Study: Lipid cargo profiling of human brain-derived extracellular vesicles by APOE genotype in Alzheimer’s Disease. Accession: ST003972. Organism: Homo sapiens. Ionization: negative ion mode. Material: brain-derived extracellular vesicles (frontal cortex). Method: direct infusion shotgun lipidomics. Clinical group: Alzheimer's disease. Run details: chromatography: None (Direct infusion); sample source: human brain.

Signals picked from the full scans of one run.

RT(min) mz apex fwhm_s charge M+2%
0.67 768.958 7.7e4 5 - -
0.67 760.551 6.7e4 7 - -
0.68 694.475 1.2e5 20 - -
0.68 618.449 9.2e4 13 - -
0.68 850.524 8.1e4 8 - -
0.68 903.608 7.1e4 6 - -
0.69 892.645 1.8e5 7 - -
0.69 782.531 9.8e4 14 - -
0.69 659.520 9.1e4 4 - -
0.69 819.518 8.8e4 17 - -
0.69 788.944 8.6e4 11 - -
0.69 853.580 8.4e4 5 - -
0.69 597.429 8.2e4 9 - -
0.69 740.012 8.1e4 10 - -
0.69 564.331 8.0e4 4 - -
0.69 863.613 7.9e4 6 - -
0.69 725.477 7.8e4 2 - -
0.69 627.476 7.1e4 5 - -
0.69 769.519 7.1e4 3 - -
0.70 649.401 7.2e4 7 - -
0.70 949.566 7.1e4 4 - -
0.70 965.561 6.8e4 6 - -
0.71 622.373 8.0e4 6 - -
0.71 656.511 7.1e4 6 - -
0.71 882.514 7.1e4 5 - -
0.71 918.545 6.2e4 5 - -
0.73 711.981 1.3e5 14 - -
0.73 752.559 9.3e4 8 - -
0.73 778.539 7.6e4 9 - -
0.74 798.564 1.1e5 12 - -
0.75 933.925 8.6e4 7 - -
0.75 917.929 8.2e4 4 - -
0.77 668.446 1.2e5 24 - -
0.77 793.438 1.2e5 8 - -
0.77 834.935 1.0e5 5 - -
0.77 844.536 9.2e4 12 - -
0.77 956.924 7.8e4 8 - -
0.77 564.331 6.9e4 5 - -
0.78 796.515 1.0e5 17 - -
0.78 990.925 9.3e4 8 - -
